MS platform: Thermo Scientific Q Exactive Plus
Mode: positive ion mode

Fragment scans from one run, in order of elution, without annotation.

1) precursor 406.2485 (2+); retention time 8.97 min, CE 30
m/e,I(rel)
58.042,0.06
59.050,0.02
73.029,0.28
73.065,0.03
80.055,0.13
87.044,0.12
89.060,1.00
90.063,0.03
97.425,0.05
102.068,0.13
103.039,0.02
107.070,0.02
117.091,0.03
124.081,0.06
131.070,0.03
133.086,0.57
133.588,0.02
134.089,0.03
146.094,0.04
155.099,0.09
164.105,0.04
177.112,0.28
199.125,0.11
221.138,0.10
239.149,0.02
243.151,0.03
265.165,0.02
283.174,0.02

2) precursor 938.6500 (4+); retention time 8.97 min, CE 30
m/e,I(rel)
265.118,0.06
909.389,0.05
909.635,0.08
909.888,0.07
910.132,0.13
910.384,0.06
933.896,0.08
934.149,0.06
934.398,0.07
934.652,0.07
938.652,1.00
1163.186,0.09
1163.482,0.10
1163.827,0.06
1174.485,0.06
1174.810,0.10
1175.150,0.07
1175.480,0.07
1175.821,0.06
1179.819,0.05
1180.156,0.06
1207.171,0.07
1212.178,0.24
1212.511,0.35
1212.845,0.42
1213.178,0.41
1213.511,0.27
1213.842,0.10

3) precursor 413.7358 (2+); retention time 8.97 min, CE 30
m/e,I(rel)
59.050,0.14
67.825,0.15
73.029,1.00
73.065,0.03
80.055,0.10
87.044,0.41
89.060,0.96
97.427,0.06
102.068,0.05
103.039,0.27
103.075,0.07
107.070,0.05
117.054,0.09
117.091,0.04
124.081,0.05
131.070,0.08
133.086,0.47
155.099,0.06
175.096,0.04
177.112,0.23
199.125,0.10
205.107,0.03
221.138,0.12
243.152,0.06
265.165,0.04
391.097,0.04
391.230,0.03
406.250,0.04

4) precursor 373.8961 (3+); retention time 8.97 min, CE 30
m/e,I(rel)
80.055,0.26
87.044,0.15
89.060,1.00
90.063,0.04
102.068,0.28
102.570,0.03
111.073,0.03
115.076,0.02
117.091,0.02
124.081,0.17
124.582,0.02
130.086,0.03
131.070,0.03
133.086,0.72
134.089,0.05
146.094,0.05
155.099,0.12
159.103,0.02
164.105,0.05
175.096,0.02
175.612,0.02
177.112,0.31
199.126,0.05
221.139,0.10
239.150,0.03
283.176,0.04
327.200,0.02
771.856,0.02

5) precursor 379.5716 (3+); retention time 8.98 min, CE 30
m/e,I(rel)
80.055,0.18
87.044,0.13
89.060,1.00
90.063,0.03
97.426,0.03
102.068,0.21
102.569,0.03
111.073,0.04
124.081,0.12
131.071,0.04
133.086,0.80
146.094,0.06
155.100,0.08
164.105,0.04
177.112,0.42
177.614,0.03
178.116,0.03
199.125,0.13
221.139,0.16
239.150,0.03
243.151,0.03
254.138,0.04
257.129,0.03
283.176,0.05
303.134,0.06
357.064,0.04
459.280,0.02
503.305,0.03

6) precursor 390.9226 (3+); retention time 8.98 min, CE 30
m/e,I(rel)
87.044,0.06
89.060,0.34
90.063,0.02
97.423,0.02
102.068,0.06
103.039,0.02
111.073,0.02
113.132,0.02
124.081,0.03
131.071,0.01
133.086,0.27
134.089,0.01
146.094,0.02
149.024,1.00
155.099,0.05
164.104,0.01
167.034,0.18
177.112,0.12
199.126,0.06
221.139,0.07
243.151,0.01
251.665,0.01
265.165,0.01
279.160,0.03
374.233,0.01
379.904,0.01
415.256,0.01
547.333,0.02

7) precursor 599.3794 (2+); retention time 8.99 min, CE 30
m/e,I(rel)
87.044,0.22
89.060,1.00
102.068,0.08
103.039,0.03
117.091,0.04
124.081,0.06
131.070,0.05
133.086,0.72
155.099,0.04
175.097,0.03
177.112,0.27
199.125,0.06
207.639,0.05
221.139,0.13
229.652,0.09
243.151,0.07
251.665,0.08
265.164,0.04
273.678,0.06
283.175,0.04
568.854,0.07
582.356,0.05
590.867,0.20
591.369,0.09
599.384,0.11
828.516,0.03
872.538,0.04
916.566,0.03

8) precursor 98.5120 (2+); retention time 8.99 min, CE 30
m/e,I(rel)
53.039,0.12
55.055,0.10
57.034,0.09
57.935,0.13
68.540,0.29
70.066,0.08
71.050,0.09
72.938,0.14
79.055,0.57
81.070,1.00
87.004,0.38
95.905,0.05
97.010,0.11
98.512,0.09
113.964,0.17
115.964,0.07
116.995,0.06
131.974,0.13
138.037,0.06
138.049,0.06
150.170,0.06
157.007,0.06

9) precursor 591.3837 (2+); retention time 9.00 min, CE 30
m/e,I(rel)
87.044,0.25
89.060,1.00
90.063,0.03
97.424,0.03
102.068,0.06
103.039,0.13
117.091,0.04
124.081,0.04
131.070,0.05
133.086,0.69
134.089,0.05
155.099,0.04
175.097,0.03
177.112,0.31
199.125,0.08
207.640,0.05
221.139,0.13
229.652,0.04
243.152,0.07
251.665,0.03
265.166,0.04
283.175,0.03
343.165,0.05
353.218,0.03
582.869,0.06
583.369,0.04
591.379,0.06
1136.702,0.07

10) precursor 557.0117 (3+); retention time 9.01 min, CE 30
m/e,I(rel)
129.054,0.05
131.070,0.10
133.086,1.00
134.089,0.06
137.060,0.05
155.070,0.06
157.086,0.04
175.097,0.06
177.112,0.36
195.123,0.09
221.139,0.08
239.150,0.09
283.176,0.13
327.202,0.08
371.228,0.09
415.256,0.07
459.281,0.07
463.255,0.03
503.308,0.06
539.984,0.15
540.321,0.15
540.656,0.08
545.661,0.13
545.995,0.12
546.329,0.04
707.927,0.04
729.944,0.04
751.942,0.03

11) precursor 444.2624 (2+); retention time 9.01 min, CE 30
m/e,I(rel)
68.542,0.05
73.029,1.00
73.065,0.04
74.032,0.04
80.055,0.06
87.044,0.48
89.060,0.65
103.039,0.38
103.075,0.12
109.057,0.06
117.055,0.05
129.055,0.04
131.070,0.07
133.086,0.34
147.065,0.08
175.097,0.04
177.112,0.12
191.092,0.03
205.107,0.06
221.139,0.05
243.650,0.04
265.664,0.03
404.233,0.08
413.242,0.05
421.753,0.03
426.744,0.19
427.246,0.11
444.257,0.08

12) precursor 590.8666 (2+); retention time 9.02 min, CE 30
m/e,I(rel)
87.044,0.22
89.060,1.00
90.063,0.03
102.068,0.08
103.039,0.05
117.091,0.05
124.081,0.05
130.087,0.02
131.070,0.05
133.086,0.71
134.089,0.03
146.094,0.03
155.099,0.03
175.097,0.02
177.112,0.27
199.126,0.08
207.639,0.04
221.139,0.16
229.652,0.06
243.152,0.07
251.665,0.03
265.165,0.03
273.677,0.02
283.175,0.03
327.199,0.02
343.164,0.03
353.217,0.02
916.568,0.02

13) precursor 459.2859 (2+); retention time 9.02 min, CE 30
m/e,I(rel)
67.808,0.07
73.029,1.00
73.065,0.05
80.055,0.08
87.044,0.12
89.060,0.90
90.063,0.04
97.424,0.04
102.068,0.08
117.055,0.04
124.082,0.04
133.086,0.47
177.112,0.20
180.102,0.29
199.126,0.05
205.107,0.05
221.139,0.09
229.651,0.04
243.151,0.07
243.650,0.04
251.665,0.05
303.171,0.19
334.140,0.21
428.262,0.18
428.764,0.09
436.775,0.17
437.278,0.06
450.772,0.07

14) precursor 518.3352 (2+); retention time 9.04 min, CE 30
m/e,I(rel)
73.029,0.06
73.065,0.02
80.055,0.04
87.044,0.05
89.060,0.38
97.424,0.02
98.060,0.03
102.068,0.03
105.070,0.02
133.086,0.24
149.024,0.12
177.112,0.07
190.123,0.03
193.050,0.56
199.125,0.02
221.139,0.05
229.651,0.03
237.076,1.00
243.151,0.02
251.665,0.03
265.164,0.02
275.174,0.02
281.102,0.05
299.063,0.02
325.128,0.04
445.282,0.04
463.293,0.08
509.822,0.03

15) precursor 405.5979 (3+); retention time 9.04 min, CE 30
m/e,I(rel)
87.044,0.15
89.060,1.00
90.063,0.03
97.425,0.03
102.067,0.18
124.081,0.11
131.070,0.05
133.086,0.75
134.089,0.03
146.094,0.06
155.099,0.09
164.104,0.03
177.112,0.36
199.125,0.16
199.627,0.03
221.139,0.25
221.640,0.04
229.652,0.04
243.152,0.07
243.653,0.03
251.664,0.04
265.165,0.05
283.175,0.05
388.571,0.04
394.248,0.07
503.307,0.05
547.332,0.04
591.362,0.04

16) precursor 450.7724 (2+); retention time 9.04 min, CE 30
m/e,I(rel)
73.029,1.00
73.065,0.04
74.032,0.03
80.055,0.08
87.044,0.11
89.060,0.86
90.063,0.02
102.068,0.06
107.070,0.03
110.071,0.04
117.055,0.04
117.091,0.03
124.080,0.05
131.070,0.03
133.086,0.48
155.099,0.03
177.112,0.22
180.102,0.03
199.125,0.08
205.107,0.05
221.138,0.13
221.639,0.02
229.652,0.03
243.152,0.06
243.652,0.03
303.170,0.03
428.261,0.06
591.356,0.03

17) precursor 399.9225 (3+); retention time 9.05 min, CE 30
m/e,I(rel)
87.044,0.18
89.060,1.00
90.063,0.03
97.425,0.03
102.068,0.21
111.073,0.03
124.081,0.09
129.055,0.03
131.071,0.04
133.086,0.86
134.089,0.04
146.094,0.06
155.099,0.12
164.105,0.06
168.108,0.03
175.097,0.03
177.112,0.41
199.125,0.17
221.138,0.24
229.652,0.03
237.075,0.03
243.152,0.08
265.165,0.05
283.176,0.05
327.202,0.03
459.282,0.04
503.306,0.04
547.333,0.04

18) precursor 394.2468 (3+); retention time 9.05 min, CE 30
m/e,I(rel)
87.044,0.16
89.060,1.00
90.063,0.04
102.067,0.18
111.073,0.03
124.081,0.14
130.086,0.02
131.070,0.04
133.086,0.83
134.089,0.03
146.094,0.08
155.099,0.10
164.104,0.05
168.107,0.03
175.097,0.03
177.112,0.35
178.116,0.03
199.125,0.12
221.138,0.18
221.640,0.03
239.149,0.03
243.152,0.06
265.164,0.03
269.122,0.03
283.175,0.05
459.282,0.02
503.305,0.03
591.360,0.03

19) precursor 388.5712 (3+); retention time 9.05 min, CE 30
m/e,I(rel)
87.044,0.15
89.060,1.00
90.063,0.04
100.568,0.02
102.068,0.30
102.569,0.02
107.070,0.02
111.073,0.03
124.081,0.12
124.583,0.02
130.087,0.02
131.070,0.03
133.086,0.73
133.588,0.02
134.090,0.03
146.094,0.06
155.099,0.13
164.104,0.04
168.107,0.03
175.612,0.02
177.112,0.31
177.614,0.02
178.116,0.02
199.126,0.08
221.139,0.11
283.175,0.05
327.201,0.02
371.224,0.02

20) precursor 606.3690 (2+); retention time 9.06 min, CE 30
m/e,I(rel)
87.044,0.48
89.060,1.00
102.068,0.07
103.039,0.64
103.075,0.05
109.057,0.06
129.055,0.06
131.070,0.10
133.086,0.60
147.065,0.12
175.097,0.05
177.112,0.22
191.092,0.08
199.125,0.06
207.638,0.06
221.138,0.10
229.652,0.08
243.152,0.05
251.665,0.07
265.165,0.04
273.678,0.05
280.668,0.04
359.161,0.18
580.338,0.05
588.850,0.16
589.366,0.07
597.857,0.10
606.372,0.21

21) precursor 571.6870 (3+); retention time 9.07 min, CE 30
m/e,I(rel)
131.071,0.07
133.086,1.00
137.060,0.06
151.097,0.04
155.071,0.06
175.097,0.06
177.112,0.38
221.138,0.07
239.150,0.10
283.177,0.13
327.202,0.08
371.229,0.06
375.203,0.04
415.255,0.07
459.277,0.05
503.309,0.07
539.990,0.06
554.662,0.26
554.995,0.15
560.338,0.20
560.672,0.16
561.008,0.06
566.018,0.06
685.911,0.04
721.420,0.04
743.437,0.06
752.453,0.04
771.827,0.05

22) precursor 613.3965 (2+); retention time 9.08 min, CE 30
m/e,I(rel)
86.060,0.03
87.044,0.27
89.060,1.00
90.063,0.03
102.068,0.05
103.039,0.06
113.060,0.03
117.091,0.06
131.070,0.07
133.086,0.77
134.089,0.03
175.096,0.05
177.112,0.29
199.126,0.05
221.139,0.12
243.152,0.04
251.664,0.03
283.175,0.04
582.354,0.04
586.358,0.04
590.870,0.04
604.883,0.15
605.382,0.09
613.398,0.28
856.542,0.03
1163.688,0.04
1180.724,0.13
1181.728,0.06

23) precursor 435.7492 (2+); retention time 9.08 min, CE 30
m/e,I(rel)
73.029,1.00
73.065,0.03
74.032,0.03
80.055,0.07
87.044,0.28
89.060,0.92
90.063,0.03
102.068,0.05
103.039,0.33
103.076,0.03
117.055,0.07
117.091,0.03
129.055,0.03
131.071,0.06
133.086,0.52
134.090,0.03
147.065,0.04
155.100,0.04
175.060,0.03
177.113,0.20
191.092,0.03
199.125,0.06
205.107,0.04
219.087,0.03
221.140,0.09
250.142,0.03
272.153,0.03
413.239,0.03

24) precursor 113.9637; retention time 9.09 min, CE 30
m/e,I(rel)
55.510,0.14
60.466,0.11
60.616,0.10
66.266,0.11
67.761,0.25
67.765,1.00
68.197,0.13
97.424,0.65

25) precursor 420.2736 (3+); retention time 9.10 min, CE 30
m/e,I(rel)
87.044,0.16
89.060,1.00
90.063,0.04
97.428,0.05
102.067,0.18
124.081,0.11
133.086,0.81
134.089,0.05
146.094,0.06
155.099,0.11
164.105,0.05
177.112,0.43
199.125,0.21
207.639,0.04
221.139,0.30
221.640,0.04
229.652,0.05
243.151,0.15
251.665,0.04
265.165,0.07
273.678,0.04
283.175,0.04
408.923,0.11
409.257,0.10
459.278,0.04
503.310,0.05
547.336,0.06
591.360,0.05

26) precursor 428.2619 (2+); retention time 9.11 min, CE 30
m/e,I(rel)
67.786,0.12
73.029,0.36
73.065,0.04
80.055,0.14
86.060,0.03
87.044,0.28
89.060,1.00
90.063,0.03
97.424,0.07
101.060,0.02
102.067,0.12
103.039,0.06
107.070,0.03
117.055,0.05
124.081,0.08
131.070,0.06
133.086,0.65
134.090,0.04
146.094,0.03
155.099,0.12
164.105,0.03
177.112,0.26
199.126,0.11
199.627,0.02
221.139,0.13
221.641,0.03
243.152,0.02
283.176,0.04

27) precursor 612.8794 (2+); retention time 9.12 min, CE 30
m/e,I(rel)
87.044,0.24
89.060,1.00
90.063,0.03
97.428,0.02
102.067,0.08
103.039,0.06
113.060,0.03
117.091,0.05
124.081,0.05
131.070,0.05
133.086,0.69
155.099,0.03
175.097,0.03
177.112,0.27
199.125,0.10
207.639,0.05
221.139,0.17
229.652,0.07
239.150,0.02
243.151,0.08
251.665,0.05
265.165,0.03
273.679,0.03
283.175,0.03
353.218,0.02
612.881,0.03
872.539,0.02
1004.622,0.02

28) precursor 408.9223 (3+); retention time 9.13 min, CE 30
m/e,I(rel)
87.044,0.18
89.060,1.00
90.063,0.03
97.426,0.05
98.060,0.04
102.068,0.21
124.081,0.15
131.071,0.05
133.086,0.87
134.089,0.04
146.094,0.07
155.099,0.14
164.106,0.06
168.107,0.04
177.112,0.43
177.614,0.04
178.115,0.03
199.125,0.18
199.627,0.04
221.139,0.21
243.153,0.06
249.160,0.03
265.164,0.04
283.175,0.05
327.202,0.03
334.213,0.03
352.223,0.11
353.223,0.04

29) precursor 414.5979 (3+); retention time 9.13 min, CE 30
m/e,I(rel)
87.044,0.18
89.060,1.00
90.063,0.04
102.068,0.17
124.081,0.11
131.070,0.05
133.086,0.79
134.089,0.04
146.094,0.05
155.099,0.12
164.105,0.04
177.112,0.47
199.126,0.19
199.628,0.03
207.639,0.02
221.139,0.25
221.641,0.04
229.652,0.03
243.152,0.09
243.653,0.02
265.164,0.06
283.175,0.05
327.202,0.02
503.307,0.03
547.331,0.05
591.359,0.03
608.385,0.02
635.384,0.03

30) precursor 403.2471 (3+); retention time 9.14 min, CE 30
m/e,I(rel)
87.044,0.16
89.060,1.00
90.063,0.03
97.428,0.02
102.068,0.28
111.073,0.03
117.091,0.03
124.081,0.16
130.087,0.02
131.070,0.03
133.086,0.84
133.588,0.02
134.089,0.04
146.094,0.09
153.599,0.02
155.099,0.16
164.104,0.07
168.107,0.03
175.097,0.03
177.112,0.40
177.614,0.02
178.115,0.03
199.125,0.12
221.139,0.11
265.165,0.02
283.175,0.08
283.243,0.02
327.202,0.02

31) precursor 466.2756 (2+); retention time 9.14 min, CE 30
m/e,I(rel)
67.951,0.03
67.955,0.05
73.029,1.00
73.065,0.03
87.044,0.45
89.060,0.51
97.422,0.03
103.039,0.37
103.075,0.09
109.057,0.04
117.055,0.04
129.055,0.06
131.070,0.08
133.086,0.29
147.065,0.08
175.096,0.03
177.112,0.11
191.091,0.04
205.107,0.04
221.138,0.04
221.637,0.03
243.649,0.06
265.663,0.05
426.247,0.08
434.760,0.04
435.254,0.03
448.757,0.21
449.258,0.09

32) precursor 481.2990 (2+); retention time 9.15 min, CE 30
m/e,I(rel)
67.780,0.07
73.029,1.00
73.066,0.04
80.055,0.09
87.044,0.12
89.060,0.85
90.063,0.04
97.423,0.03
102.068,0.07
117.055,0.04
124.081,0.04
131.070,0.03
133.086,0.49
177.112,0.17
199.125,0.06
205.107,0.05
207.639,0.03
221.139,0.10
229.653,0.05
243.152,0.06
243.650,0.03
251.665,0.06
450.275,0.12
450.777,0.05
454.285,0.03
458.789,0.15
459.289,0.08
472.785,0.07

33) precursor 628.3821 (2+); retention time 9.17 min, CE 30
m/e,I(rel)
87.044,0.56
89.060,1.00
102.067,0.07
103.039,0.75
117.091,0.07
124.081,0.06
129.054,0.05
131.070,0.12
133.086,0.71
147.065,0.15
155.099,0.04
175.096,0.06
177.112,0.25
191.091,0.06
221.138,0.11
229.652,0.09
235.118,0.04
243.152,0.07
251.665,0.08
258.654,0.04
273.678,0.07
295.691,0.04
378.174,0.04
610.864,0.24
611.363,0.12
619.868,0.11
620.370,0.04
628.385,0.35

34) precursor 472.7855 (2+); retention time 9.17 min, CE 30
m/e,I(rel)
67.778,0.05
67.782,0.03
73.029,1.00
73.065,0.04
80.055,0.10
87.044,0.16
89.060,0.89
97.424,0.04
101.060,0.04
102.068,0.12
103.039,0.03
117.054,0.05
117.091,0.04
124.081,0.07
131.070,0.03
133.086,0.53
146.094,0.03
155.099,0.03
177.112,0.24
199.125,0.09
205.107,0.05
206.134,0.03
221.138,0.12
229.652,0.04
243.151,0.05
265.165,0.03
450.276,0.04
450.774,0.03

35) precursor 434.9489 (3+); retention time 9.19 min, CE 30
m/e,I(rel)
97.427,0.05
102.068,0.22
103.039,0.09
124.081,0.14
131.071,0.09
133.086,1.00
134.090,0.05
155.099,0.13
164.104,0.06
177.112,0.48
199.126,0.19
207.639,0.05
221.139,0.33
221.640,0.06
229.652,0.06
243.152,0.17
251.666,0.06
265.165,0.11
270.841,0.05
273.678,0.05
283.175,0.08
310.128,0.05
417.923,0.05
423.598,0.13
423.932,0.12
503.305,0.05
547.336,0.08
591.359,0.04

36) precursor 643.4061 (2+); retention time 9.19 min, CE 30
m/e,I(rel)
89.060,1.00
102.068,0.08
117.091,0.05
124.081,0.05
131.071,0.06
133.086,0.79
155.099,0.06
175.096,0.04
177.112,0.30
199.125,0.06
207.639,0.07
221.139,0.15
229.652,0.09
243.152,0.05
251.665,0.09
265.165,0.04
273.678,0.08
283.175,0.03
295.691,0.04
612.882,0.06
626.377,0.04
634.893,0.26
635.394,0.12
643.408,0.24
872.541,0.03
916.562,0.03
1004.624,0.04
1092.672,0.03

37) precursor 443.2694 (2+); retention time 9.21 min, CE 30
m/e,I(rel)
68.084,0.06
71.050,0.40
73.029,0.13
75.045,0.04
83.049,0.04
85.029,0.76
87.044,0.28
89.060,0.23
97.029,0.03
97.427,0.03
103.039,0.07
111.044,0.03
127.039,0.04
129.055,0.40
130.058,0.02
131.071,0.02
133.086,0.14
145.050,0.03
147.065,0.19
177.112,0.05
221.138,0.02
398.342,1.00
399.346,0.27
560.395,0.37
561.398,0.12
706.451,0.02
722.448,0.18
723.454,0.07

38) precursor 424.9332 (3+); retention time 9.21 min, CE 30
m/e,I(rel)
89.060,1.00
90.063,0.06
102.068,0.20
103.039,0.50
103.076,0.05
109.057,0.09
117.091,0.04
124.081,0.10
129.055,0.11
131.070,0.17
133.086,0.86
134.089,0.06
146.094,0.06
147.066,0.11
153.083,0.06
155.099,0.08
175.097,0.07
177.112,0.34
191.092,0.06
199.126,0.10
221.138,0.12
235.118,0.05
243.152,0.09
251.665,0.04
258.654,0.04
283.175,0.04
407.580,0.11
407.912,0.11

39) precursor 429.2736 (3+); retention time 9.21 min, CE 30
m/e,I(rel)
89.060,1.00
102.068,0.19
111.073,0.04
117.091,0.04
124.081,0.13
131.070,0.05
133.086,0.84
134.089,0.05
146.094,0.05
155.099,0.12
164.104,0.05
175.096,0.03
177.112,0.45
178.115,0.03
199.125,0.22
199.627,0.04
221.139,0.28
221.640,0.05
229.652,0.06
239.149,0.03
243.152,0.10
243.653,0.04
265.165,0.07
283.175,0.05
327.201,0.04
503.305,0.03
547.335,0.04
591.358,0.04

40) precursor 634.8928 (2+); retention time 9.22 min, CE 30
m/e,I(rel)
89.060,1.00
90.063,0.03
102.068,0.09
103.039,0.06
117.091,0.05
124.081,0.05
131.070,0.06
133.086,0.81
134.089,0.03
146.094,0.02
155.099,0.04
175.097,0.04
177.112,0.32
199.125,0.08
207.639,0.07
221.139,0.19
229.652,0.09
239.149,0.03
243.152,0.10
251.665,0.06
265.165,0.03
283.175,0.03
353.217,0.03
634.893,0.03
872.545,0.03
916.571,0.02
960.600,0.02
1048.644,0.02

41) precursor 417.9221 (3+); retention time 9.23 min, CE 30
m/e,I(rel)
87.044,0.18
89.060,1.00
90.063,0.05
97.427,0.05
102.068,0.30
102.569,0.03
111.073,0.04
124.081,0.17
131.070,0.06
133.086,0.88
134.089,0.05
146.094,0.09
155.099,0.16
164.105,0.07
168.107,0.03
177.112,0.44
177.614,0.02
178.116,0.02
199.126,0.11
221.139,0.15
239.149,0.04
243.152,0.03
283.175,0.05
294.136,0.36
295.143,0.02
327.201,0.03
399.326,0.02
503.306,0.02

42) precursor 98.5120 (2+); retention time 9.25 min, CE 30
m/e,I(rel)
53.039,0.11
55.055,0.13
56.355,0.06
56.943,0.07
57.034,0.07
57.935,0.11
67.822,0.33
67.826,0.14
70.066,0.08
71.317,0.05
72.938,0.12
79.055,0.42
81.070,1.00
81.573,0.05
87.004,0.24
88.004,0.07
90.948,0.06
98.512,0.06
113.964,0.14
129.996,0.05
131.974,0.11

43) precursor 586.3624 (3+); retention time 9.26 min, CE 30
m/e,I(rel)
131.070,0.05
133.086,1.00
134.089,0.05
137.060,0.07
155.070,0.06
175.096,0.05
177.112,0.38
195.122,0.07
221.139,0.06
239.149,0.08
283.175,0.11
327.200,0.06
371.226,0.09
415.252,0.05
459.283,0.05
503.307,0.08
569.335,0.23
569.670,0.15
570.008,0.07
575.013,0.25
575.348,0.24
575.683,0.06
580.689,0.04
586.359,0.07
699.406,0.04
743.435,0.05
751.956,0.05
795.972,0.04

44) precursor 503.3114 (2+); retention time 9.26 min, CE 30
m/e,I(rel)
73.029,0.91
73.065,0.05
80.055,0.10
86.060,0.08
87.044,0.18
89.060,1.00
90.063,0.04
102.068,0.08
117.091,0.04
124.081,0.06
133.086,0.57
177.112,0.20
199.126,0.05
205.107,0.05
221.139,0.11
229.652,0.04
243.152,0.05
243.650,0.04
251.665,0.05
273.678,0.04
472.289,0.07
472.789,0.06
475.292,0.06
475.795,0.05
480.802,0.16
481.303,0.07
494.799,0.06
503.309,0.08

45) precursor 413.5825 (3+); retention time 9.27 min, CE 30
m/e,I(rel)
87.044,0.44
89.060,1.00
97.424,0.06
102.068,0.20
103.039,0.41
103.076,0.04
109.057,0.04
117.091,0.15
124.081,0.11
129.055,0.07
131.071,0.12
133.086,0.74
146.094,0.06
147.065,0.04
155.099,0.12
164.105,0.05
168.107,0.04
175.133,0.04
177.112,0.32
184.102,0.05
199.126,0.13
206.115,0.05
221.138,0.14
239.150,0.04
243.151,0.06
265.164,0.04
283.175,0.04
397.282,0.14

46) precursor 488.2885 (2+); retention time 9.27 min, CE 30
m/e,I(rel)
73.029,1.00
73.066,0.04
80.055,0.03
87.044,0.42
89.060,0.60
103.039,0.39
103.075,0.06
109.057,0.04
117.054,0.05
117.091,0.04
129.055,0.04
131.070,0.06
133.086,0.32
147.066,0.06
177.112,0.10
191.092,0.04
205.107,0.06
221.139,0.06
243.152,0.04
243.650,0.04
265.662,0.06
448.259,0.06
456.773,0.03
457.267,0.05
465.779,0.03
470.770,0.20
471.272,0.11
488.289,0.16

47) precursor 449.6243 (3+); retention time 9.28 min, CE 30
m/e,I(rel)
97.426,0.05
102.068,0.20
103.039,0.04
117.091,0.04
124.081,0.13
131.070,0.07
133.086,1.00
134.089,0.07
146.094,0.06
155.099,0.15
164.104,0.06
175.097,0.04
177.112,0.53
199.125,0.19
207.640,0.05
221.139,0.28
221.641,0.04
229.652,0.07
243.152,0.17
251.665,0.08
265.165,0.08
273.678,0.06
283.176,0.05
438.274,0.13
438.608,0.10
547.332,0.05
591.360,0.05
635.385,0.04

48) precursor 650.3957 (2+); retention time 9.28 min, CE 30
m/e,I(rel)
102.068,0.08
103.039,0.90
109.057,0.07
117.091,0.07
124.081,0.06
131.070,0.17
133.086,1.00
134.090,0.05
147.065,0.18
175.097,0.08
177.112,0.35
191.091,0.12
199.125,0.08
207.638,0.07
221.138,0.15
229.652,0.15
235.118,0.05
243.152,0.08
251.665,0.13
273.678,0.08
280.666,0.05
295.692,0.07
632.879,0.24
633.379,0.14
633.879,0.06
641.884,0.20
642.384,0.10
650.397,0.58

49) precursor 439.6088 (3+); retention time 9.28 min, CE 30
m/e,I(rel)
102.068,0.16
103.039,0.57
109.057,0.09
117.091,0.05
124.081,0.09
129.055,0.09
131.070,0.19
133.086,1.00
134.089,0.05
146.094,0.06
147.065,0.14
153.084,0.06
155.099,0.11
175.097,0.12
177.112,0.43
191.091,0.09
197.110,0.05
199.125,0.16
221.139,0.19
229.652,0.07
243.152,0.10
265.165,0.06
283.175,0.05
416.579,0.05
422.255,0.20
422.590,0.09
422.924,0.05
428.261,0.07

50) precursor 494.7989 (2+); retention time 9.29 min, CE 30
m/e,I(rel)
73.029,1.00
73.065,0.04
74.032,0.03
80.055,0.10
87.044,0.17
89.060,0.88
90.063,0.02
97.423,0.04
102.068,0.10
117.055,0.04
117.091,0.03
124.081,0.08
131.070,0.03
133.086,0.46
134.090,0.02
146.094,0.03
155.100,0.04
177.112,0.21
199.125,0.07
205.107,0.06
207.639,0.02
221.138,0.12
228.147,0.02
243.153,0.04
251.664,0.02
265.164,0.03
283.176,0.02
472.792,0.02

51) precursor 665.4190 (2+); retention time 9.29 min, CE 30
m/e,I(rel)
102.068,0.14
117.091,0.07
124.081,0.08
131.070,0.07
133.086,1.00
134.089,0.05
175.097,0.05
177.112,0.39
199.126,0.07
207.639,0.04
221.139,0.16
229.652,0.11
243.151,0.06
251.665,0.11
265.166,0.04
273.679,0.08
283.176,0.05
295.691,0.05
648.393,0.07
656.907,0.38
657.409,0.20
657.907,0.06
665.420,0.42
916.576,0.04
960.602,0.04
1004.615,0.04
1048.656,0.04
1092.670,0.04
